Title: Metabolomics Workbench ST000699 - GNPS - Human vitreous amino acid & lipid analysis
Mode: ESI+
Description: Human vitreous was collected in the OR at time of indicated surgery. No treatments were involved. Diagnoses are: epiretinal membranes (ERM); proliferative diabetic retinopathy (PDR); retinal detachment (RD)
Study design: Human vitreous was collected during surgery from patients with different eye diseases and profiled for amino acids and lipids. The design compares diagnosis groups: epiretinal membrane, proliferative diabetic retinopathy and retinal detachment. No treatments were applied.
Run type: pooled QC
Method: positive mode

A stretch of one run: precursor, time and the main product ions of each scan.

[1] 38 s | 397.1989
397.1961   100.0,
119.0855   85.2,
256.9633   12.4,
133.0649   10.0,
209.0808   6.3,
247.1300   4.2,
171.1159   3.5,
156.0421   3.3,
263.1319   3.3,
91.0576   2.9,
199.1250   2.8,
181.1000   2.7,
199.1120   1.9

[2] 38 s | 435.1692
418.2199   100.0,
435.1687   94.2,
229.0022   49.6,
119.0847   35.1,
120.0892   28.1,
183.0412   19.2,
165.0309   13.8,
135.0806   12.6,
417.2147   11.7,
136.0837   11.5,
121.0923   10.2,
117.0082   8.1,
379.1064   7.6,
282.1400   5.9,
147.0208   5.8,
137.0866   5.1,
284.1473   4.6,
417.1488   3.3

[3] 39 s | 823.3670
437.1925   100.0,
823.3691   26.0,
409.1620   10.4

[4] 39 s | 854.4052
438.1961   100.0,
439.1992   96.7,
854.4026   76.9,
440.2008   52.8,
437.1911   52.3

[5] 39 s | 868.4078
453.1667   100.0,
454.1707   98.0

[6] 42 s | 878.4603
415.2108   100.0,
432.2376   36.8,
878.4702   18.7,
447.2082   10.0,
119.0860   9.4,
464.2523   6.5,
281.1388   4.6,
149.0960   3.5,
464.1918   2.2

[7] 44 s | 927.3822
513.1785   100.0,
927.3774   43.8,
867.3574   29.4,
453.1589   8.7,
495.1919   6.8,
496.1934   3.8,
512.2147   2.3,
494.2146   2.0

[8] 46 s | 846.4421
415.2106   100.0,
432.2371   30.9,
846.4384   10.9,
119.0865   9.9,
281.1386   7.0,
135.0809   3.0

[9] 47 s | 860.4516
429.2271   100.0,
446.2527   74.7,
415.2128   33.7,
860.4576   22.7,
432.2356   13.6,
474.2668   10.8,
437.1935   10.4,
119.0862   9.6,
445.2483   7.9,
133.1018   3.6,
281.1408   3.6,
473.2686   3.6,
295.1537   3.4

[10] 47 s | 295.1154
133.0644   100.0,
278.1867   36.6,
295.1174   31.5,
277.2064   28.5,
105.0727   27.5,
222.1202   14.6,
194.1255   13.6,
161.0963   12.4,
138.0568   11.5,
127.0393   11.0,
278.1659   8.1,
81.0724   6.6,
79.0557   6.5,
277.1065   4.1,
221.1270   3.6,
107.0908   2.5

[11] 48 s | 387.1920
387.1915   100.0,
331.1296   91.0,
370.1855   43.5,
175.0160   37.1,
314.1240   32.2,
313.1232   10.6,
275.0676   10.4,
83.0505   6.7,
231.0755   5.7,
257.0557   4.5,
330.0768   3.6,
258.0595   2.3,
57.0729   2.2,
84.0524   1.9

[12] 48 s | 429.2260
429.2277   100.0,
119.0852   67.1,
133.1024   28.0,
369.1868   26.9,
313.1153   25.3,
309.1737   15.0,
59.0617   9.6,
105.0673   9.2,
295.1186   4.4,
369.1652   3.3,
133.0673   3.0,
83.0506   2.3,
370.1722   1.6

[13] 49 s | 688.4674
274.2731   100.0,
415.2074   18.8,
459.2715   11.1,
688.4676   10.3,
432.2276   9.3,
290.2762   8.4,
572.1104   7.0,
437.1963   6.6,
212.2398   6.3,
438.1979   4.0,
371.2302   3.8,
626.1212   3.7,
547.3317   2.7,
309.1909   2.1,
438.2146   2.0

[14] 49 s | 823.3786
437.1914   100.0,
823.3744   42.5,
409.1720   19.0

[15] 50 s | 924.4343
493.2088   100.0,
510.2351   44.5,
451.1633   23.8,
415.2084   5.6,
359.1223   3.1,
924.4264   3.0,
395.0927   2.5,
433.1495   2.1

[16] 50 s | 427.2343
427.2338   100.0,
59.0625   40.6,
366.9604   2.6,
291.0770   2.3,
320.9233   1.8,
410.3142   1.4,
59.0864   1.3

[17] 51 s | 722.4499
722.4481   100.0,
230.2474   69.4,
437.1942   12.4,
438.1965   10.4,
415.2039   7.7,
291.2368   5.1,
354.2864   4.3,
432.2401   3.6,
119.0879   2.3,
386.1269   2.2,
493.2281   2.0,
308.2538   2.0,
453.1591   1.9,
291.1162   1.5,
279.0943   1.5,
308.2152   1.5,
432.2601   1.4

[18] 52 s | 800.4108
415.2110   100.0,
369.1819   55.4,
432.2382   32.0,
386.2077   29.2,
800.4108   20.4,
313.1199   12.1,
119.0861   9.2,
281.1379   6.4,
397.1992   2.7,
135.0798   2.3,
402.2314   2.1

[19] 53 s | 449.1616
393.0850   100.0,
337.0211   45.6,
260.9908   15.3,
446.8873   5.4,
391.1655   5.1,
163.0162   4.9,
141.0688   4.6,
83.0508   2.9,
120.0856   2.8,
119.0855   2.8,
151.0110   2.4

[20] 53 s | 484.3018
484.3059   100.0,
88.1135   56.0,
119.0839   6.6,
283.1729   5.1,
482.7616   4.4,
467.3080   4.4,
428.1193   4.2,
69.0477   3.1,
120.0918   2.2,
88.0763   2.1

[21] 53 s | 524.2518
451.1639   100.0,
395.1011   20.1,
331.1295   13.0,
387.1921   9.0,
433.1530   8.7,
524.2542   8.2,
377.0917   6.5,
507.2278   5.1,
339.0371   2.3

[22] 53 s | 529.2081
473.1453   100.0,
529.2061   31.9,
409.1733   24.7

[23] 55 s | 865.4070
451.2101   100.0,
437.1928   78.9,
433.1844   20.7,
434.1803   9.7,
450.1542   9.3,
449.1534   9.3,
453.1635   7.5,
451.1459   7.5,
416.2128   7.2,
523.2393   6.0,
450.2036   5.6,
438.2016   5.5,
415.1977   5.4,
119.0901   4.8,
679.0648   4.6,
523.2797   4.0,
281.1494   2.9,
135.0817   2.0

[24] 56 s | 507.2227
451.1622   100.0,
395.1030   33.6,
433.1592   13.1,
507.2158   11.9,
377.0940   8.9,
387.1927   8.7,
111.0903   8.3,
331.1343   7.2,
175.0107   4.1,
373.2074   3.5,
339.0381   2.7,
275.0743   2.4,
471.3118   2.3,
444.8831   2.3,
147.0194   2.2

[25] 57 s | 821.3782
437.1930   100.0,
407.1819   85.7,
821.3870   42.3,
479.2397   22.3,
419.1779   2.3,
438.1906   2.1

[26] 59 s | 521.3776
521.3784   100.0,
504.2327   76.9,
377.2657   6.8,
217.0976   6.1,
448.1679   5.9,
88.1114   5.0,
354.1936   4.3,
355.2820   4.0,
127.1028   2.8,
349.2323   2.6,
218.1037   2.5,
503.2461   2.1,
459.1854   2.0,
449.1491   1.6

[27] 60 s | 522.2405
449.1460   100.0,
393.0848   38.0,
505.2191   22.3,
522.2370   16.5,
337.0234   11.2,
260.9931   5.1,
105.0711   2.8

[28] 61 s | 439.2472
119.0843   100.0,
439.2478   50.3,
261.1090   42.2,
133.0669   29.9,
256.9597   20.0,
214.9530   19.0,
305.1741   11.8,
88.1104   8.4,
352.9740   5.4,
111.0440   5.1,
290.9270   4.9,
262.1371   4.7,
240.1534   4.5,
133.0871   4.4,
422.3426   4.0,
333.0464   3.5,
319.1596   3.4,
288.9240   3.3

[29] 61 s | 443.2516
443.2549   100.0,
59.0619   35.2,
339.0063   15.5,
278.9526   8.6,
322.9945   8.5,
119.0901   7.4,
426.2906   5.1,
320.9093   4.4,
338.9358   3.8,
382.9897   3.6,
203.1050   3.5,
172.9468   3.2,
257.0051   3.0,
198.9598   2.6,
147.1263   2.5,
357.0252   2.3,
354.9695   2.3,
338.9682   2.3

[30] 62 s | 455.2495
455.2552   100.0,
59.0631   44.6,
119.0855   7.0,
337.2066   4.4,
304.9754   1.7,
214.9417   1.4,
335.2025   1.0,
228.9570   1.0

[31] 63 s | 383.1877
322.9912   100.0,
383.1903   92.1,
133.0678   82.9,
119.0829   49.0,
218.9169   44.3,
234.9787   32.8,
218.9462   31.7,
296.9560   29.5,
249.1145   27.0,
233.1164   26.1,
357.0207   24.3,
198.9618   24.1,
336.2151   23.5,
256.9550   20.6,
172.9476   16.9,
301.1410   14.9,
188.1157   11.7,
256.9646   6.9

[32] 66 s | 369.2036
278.0872   100.0,
194.0701   99.7,
352.1663   57.5,
277.0937   30.6,
201.1254   30.4,
313.1291   27.1,
193.0685   21.3,
296.0974   21.1,
232.0983   18.7,
313.1378   16.3,
59.0655   9.4,
194.0955   8.5,
183.1126   8.3,
133.0643   7.1,
131.0814   3.5

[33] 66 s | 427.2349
427.2351   100.0,
59.0628   44.7,
391.3132   2.9,
320.9140   2.6,
119.0839   2.4,
159.1122   1.9

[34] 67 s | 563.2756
405.1683   100.0,
338.9697   91.5,
503.2338   74.3,
502.9511   74.2,
443.0199   69.7,
398.9636   66.2,
502.9749   55.7,
59.0615   55.1,
415.1278   33.7,
278.8698   27.7,
483.4146   18.2,
458.9267   17.7

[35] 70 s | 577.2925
577.2901   100.0,
419.1828   47.8,
560.4158   9.0,
374.9351   7.6,
560.3910   7.5,
59.0626   7.3,
298.9507   5.5,
419.2136   5.3,
180.9759   4.9,
133.0822   4.4,
181.0880   4.3,
533.0353   4.2,
332.8628   3.3,
277.2151   3.0,
437.2006   2.9,
412.8744   2.8,
163.1214   2.3,
210.1171   2.0

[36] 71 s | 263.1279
263.1248   100.0,
104.9907   42.9,
161.0288   42.0,
143.0157   33.4,
101.0104   31.4,
82.9994   30.1,
203.0399   29.2,
203.0777   22.4,
119.0222   20.6,
83.0542   20.1,
161.9985   20.0,
133.0628   18.2,
161.0651   18.0,
55.0607   17.5,
69.0375   17.0,
85.0325   14.5,
95.0867   13.8,
143.0514   11.3

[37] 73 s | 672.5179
655.3142   100.0,
274.2732   87.4,
599.2380   15.7,
672.5131   11.4,
543.1780   6.7,
397.2038   4.5,
459.2690   2.2,
369.1769   2.1

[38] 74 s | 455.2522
455.2504   100.0,
59.0622   85.0,
119.0848   11.2,
372.9456   7.5,
59.0839   3.2,
187.1057   2.3,
395.1617   2.2,
129.0518   1.9

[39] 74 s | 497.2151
497.2156   100.0,
337.1063   46.8,
480.2029   21.4,
281.0448   14.9,
480.1873   11.6,
273.0323   11.3,
162.9440   9.5,
299.0562   8.8,
372.9200   7.5,
480.2275   4.8,
256.9626   3.9,
436.9323   3.1,
117.0103   2.1,
332.9304   1.8,
279.0586   1.6,
147.0211   1.2

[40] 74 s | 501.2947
501.2988   100.0,
59.0628   32.3,
419.1761   24.8,
102.1275   21.9,
400.2533   7.0,
396.9003   7.0,
103.1300   6.9,
419.2029   5.7,
440.9611   3.9,
440.9937   3.9,
415.2230   3.8,
499.5721   3.1,
456.9971   3.0,
103.1378   2.7,
274.8813   2.3,
396.9312   1.9,
149.0025   1.1,
60.0785   0.7

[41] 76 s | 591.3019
591.3060   100.0,
574.2308   49.6,
449.1453   13.0,
59.0626   8.0,
393.0826   7.9,
368.0629   6.2,
574.3941   5.0,
204.0439   3.6,
176.0100   3.3,
416.2086   3.2,
424.8914   2.9,
500.2672   2.7,
509.2603   2.0,
574.4310   2.0,
415.1980   1.9,
437.1962   1.7,
589.3676   1.7,
119.0880   1.5

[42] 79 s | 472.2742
455.2420   100.0,
119.0862   37.2,
472.2727   16.6,
263.1277   7.2,
133.0656   5.8,
279.1177   3.8,
135.0796   2.8,
431.1776   2.7,
397.1974   2.5

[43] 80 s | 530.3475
530.3433   100.0,
88.1125   52.6,
470.1659   9.1,
355.2812   8.9,
369.2567   6.5,
369.2881   5.3,
513.2861   4.1,
327.2552   4.1,
59.0621   3.9,
341.2618   3.9,
369.3104   2.5,
119.0802   1.4,
60.0644   1.4,
127.1105   1.3,
415.2068   1.2,
99.0814   1.1,
437.2815   1.1

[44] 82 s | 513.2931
453.1604   100.0,
513.2935   96.6,
59.0629   18.4,
453.2086   17.7,
454.1447   13.5,
327.1933   10.0,
450.9299   8.4,
496.2349   7.0,
496.3881   7.0,
450.9419   6.7,
390.9076   6.2,
288.8709   5.4,
453.2420   5.0,
408.9118   4.8,
408.9326   4.8,
177.1123   4.2,
328.2010   2.9,
393.1600   2.7

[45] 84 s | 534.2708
517.2032   100.0,
493.0918   64.9,
88.1117   55.9,
417.1142   39.8,
477.0632   31.9,
517.2487   26.6,
473.9056   17.0,
305.0354   13.6,
279.1291   13.0,
414.9449   11.9,
361.1017   11.1,
488.9739   8.6,
256.9607   6.2,
223.0500   5.8

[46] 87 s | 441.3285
441.3297   100.0,
380.9546   71.1,
340.2095   70.3,
348.7213   52.8,
133.0881   38.0,
59.0654   27.0,
119.0894   14.2,
151.0892   12.8,
89.0652   12.3,
172.9419   10.3,
89.1156   7.4,
88.1165   7.3,
89.0696   4.9,
282.1328   4.4,
177.1132   3.5,
173.0775   3.4

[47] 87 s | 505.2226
505.2227   100.0,
59.0630   39.9,
456.2422   9.0,
273.1836   2.3

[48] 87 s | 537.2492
537.2499   100.0,
59.0627   25.0,
372.9408   14.1,
479.1971   5.1,
434.9527   4.9,
479.1288   3.8,
281.0469   2.0,
214.9611   1.7,
123.0915   1.3

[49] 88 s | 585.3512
585.3528   100.0,
59.0651   22.4,
524.9253   13.8,
437.1704   12.6,
437.2029   12.6,
344.9794   11.2

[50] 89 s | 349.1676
349.1729   100.0,
267.1631   53.5,
308.2062   12.6,
289.1589   8.1,
289.1342   8.1,
128.9548   5.4,
149.0188   4.4,
285.1839   4.0,
285.1665   3.0,
59.0649   2.8,
105.0820   2.4,
271.9407   2.0,
254.2114   1.9,
215.0864   1.8,
113.0600   1.3

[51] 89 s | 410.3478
393.3180   100.0,
410.3432   65.4,
239.1478   59.9,
133.0825   24.3,
350.1707   15.8,
368.1823   14.0,
285.1730   11.4,
262.9804   8.2,
89.0635   7.4,
227.0432   6.8,
286.1823   5.7,
155.1811   5.6,
268.1718   5.5,
177.1132   4.5,
286.1703   3.8,
71.0922   2.8,
69.0707   2.8

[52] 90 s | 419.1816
419.1816   100.0,
208.0280   5.4,
282.0595   3.8,
149.0249   3.7,
71.0875   1.9,
177.1132   1.0,
59.0693   0.6

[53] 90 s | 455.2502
455.2507   100.0,
59.0633   39.1,
438.3591   22.9,
119.0898   17.9,
335.1964   10.0,
119.1001   4.0

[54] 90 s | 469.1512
469.1496   100.0,
349.1707   11.4,
367.1798   5.5,
119.0850   3.7,
409.1896   2.2,
59.0638   0.8

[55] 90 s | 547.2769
547.2771   100.0,
530.3818   43.8,
383.1483   31.4,
291.2370   25.5,
529.3681   22.8,
59.0628   18.0,
401.1507   15.5,
425.1490   11.1,
119.0835   10.6,
465.1404   7.4,
443.1790   5.4,
89.0583   4.9,
177.1160   4.6,
247.2119   4.1,
465.2235   3.7,
445.1674   3.6,
425.1661   3.5,
119.0939   1.9

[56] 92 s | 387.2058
267.1618   100.0,
285.1750   50.7,
327.1780   28.2,
327.1981   22.5,
304.9639   21.8,
345.1957   14.1,
370.1239   10.7,
119.0815   7.6,
301.0193   7.2,
286.1889   7.0,
268.1667   6.8,
303.1952   2.4

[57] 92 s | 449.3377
59.0626   100.0,
267.1519   42.2,
432.1798   32.2,
268.1645   25.4,
267.1762   25.3,
223.1436   23.1,
423.1306   21.2,
285.1691   17.4,
224.0606   15.4

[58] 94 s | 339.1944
189.1260   100.0,
133.0638   51.7,
256.9627   21.9,
158.9959   13.4,
219.0150   11.5,
339.1984   11.4,
98.9749   6.9,
274.9743   4.7,
105.0709   4.1,
279.0406   2.4

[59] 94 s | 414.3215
397.2926   100.0,
271.1521   82.9,
414.3154   77.4,
397.2012   21.0,
165.0888   17.3,
353.9389   14.0,
247.2096   13.6,
88.1122   11.4,
121.0640   7.5,
133.0615   6.4,
59.0632   5.8,
89.0591   4.9,
71.0855   3.5,
133.0819   3.2,
102.1245   3.1,
227.1228   3.1,
103.0559   2.8,
133.0911   2.4

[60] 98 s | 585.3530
585.3530   100.0,
553.2551   44.1,
437.1845   25.7,
561.3923   18.6,
59.0620   12.8,
171.1544   11.8,
561.4111   5.4,
171.1761   4.4,
113.1022   3.6,
465.1524   2.4

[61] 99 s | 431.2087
431.2113   100.0,
225.0432   14.3,
161.1003   10.7,
225.0743   4.8,
95.0296   3.1,
161.0706   3.1,
310.9506   2.8,
140.9855   1.9,
262.8781   1.3,
236.8976   1.2

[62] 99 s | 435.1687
435.1660   100.0,
229.0015   57.5,
183.0406   22.5,
379.0991   16.7,
374.9336   11.1,
165.0291   9.0,
117.0103   8.0,
216.9474   4.2,
119.0325   4.2,
379.1140   3.7,
374.9485   3.7,
159.0190   3.6,
83.0501   3.5,
71.0490   3.2,
147.0298   2.3,
147.0184   1.7,
310.8996   1.7,
165.0426   1.2

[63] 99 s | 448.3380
431.2116   100.0,
448.3398   25.3,
348.7234   23.2,
340.2106   22.7,
177.1115   12.0,
133.0846   11.4,
225.0484   10.7,
439.8299   10.5,
89.0587   9.2,
413.2871   7.3,
140.9821   5.9,
243.1514   5.0,
281.1422   4.8,
199.1222   4.0,
353.2127   4.0,
309.1923   3.8,
155.0970   3.6

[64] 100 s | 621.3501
621.3519   100.0,
437.2157   6.0,
531.2747   4.2,
119.0821   4.2,
149.0959   4.0,
88.1118   3.7,
59.0626   3.7,
589.3180   2.5,
397.1845   2.1,
619.4060   2.0,
263.1288   1.7,
374.9671   1.5,
59.0693   1.4,
307.1087   1.4,
533.2714   1.2,
207.1397   0.8

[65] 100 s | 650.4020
650.4016   100.0,
531.2731   23.9,
88.1132   21.6,
415.2059   7.0,
149.0972   4.8

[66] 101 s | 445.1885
445.1923   100.0,
389.1313   23.4,
223.0525   8.2,
333.0617   8.0,
279.1092   5.5,
385.1711   4.3,
271.2026   1.8,
59.0645   1.1,
205.0351   1.0

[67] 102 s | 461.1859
461.1858   100.0,
433.1478   45.4,
356.9709   14.9,
349.0572   12.6,
401.1459   12.4,
377.0863   6.6,
279.1135   5.6,
256.9661   5.4,
244.9937   5.3,
215.1420   5.0,
433.1794   4.7,
299.1967   3.9,
405.1194   2.3,
281.1781   1.9,
223.0572   1.7,
214.9537   1.7,
135.0816   1.3

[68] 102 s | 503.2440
503.2453   100.0,
119.0860   27.8,
338.9663   26.4,
420.9672   23.1,
105.0714   18.9,
369.1876   18.7,
59.0642   14.4,
473.3505   11.1,
339.0011   9.4,
249.1165   8.1,
334.9259   7.5,
398.9616   6.1,
397.1615   6.1,
338.9482   5.0,
461.1888   4.4,
328.2670   3.7,
121.0619   3.4,
262.9770   3.3

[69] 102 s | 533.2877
533.2869   100.0,
119.0846   64.8,
474.2634   45.8,
237.1661   39.4,
235.1429   30.4,
472.8930   26.9,
256.9604   15.9,
449.1763   15.7,
431.1740   15.4,
146.9757   15.0,
133.0637   13.3,
430.8854   10.3,
374.9401   9.6,
88.1137   7.7,
413.1841   5.0,
392.8482   4.9,
387.9236   4.9,
59.0623   3.8

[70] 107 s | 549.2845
549.2842   100.0,
437.1943   21.4,
59.0630   12.9,
435.1700   1.7,
437.2256   1.2,
303.1180   0.8,
547.5491   0.7,
547.5193   0.6,
229.0024   0.6

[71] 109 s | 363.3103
195.1247   100.0,
328.2633   65.7,
363.3148   54.6,
133.0841   28.9,
202.1532   24.2,
89.0611   17.7,
242.9497   16.6,
299.1853   14.7,
201.1503   12.0,
57.0740   12.0,
127.1106   9.6,
201.1339   9.0,
242.9819   8.0,
281.1800   7.1,
260.9926   6.9,
258.9968   6.8,
177.1108   5.7,
59.0647   3.3

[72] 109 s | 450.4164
450.4136   100.0,
88.1122   76.3,
433.1520   35.4,
433.2081   22.9,
59.0624   10.6,
239.1473   9.6,
60.0706   3.2,
377.1483   2.7,
59.0755   2.1

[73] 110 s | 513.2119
457.1501   100.0,
513.2115   36.8,
250.9840   14.8,
187.0140   2.2

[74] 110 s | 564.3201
564.3203   100.0,
88.1136   68.2,
547.2620   28.2,
413.1971   22.8,
279.1327   9.7,
477.2086   9.4,
133.0678   7.7,
547.3040   7.2,
435.1743   6.4,
119.0865   5.9,
100.1136   3.1,
413.2220   2.5,
279.1189   2.5,
119.0981   2.0,
235.1446   1.9,
228.9995   1.8,
89.9611   1.7,
129.0545   1.4
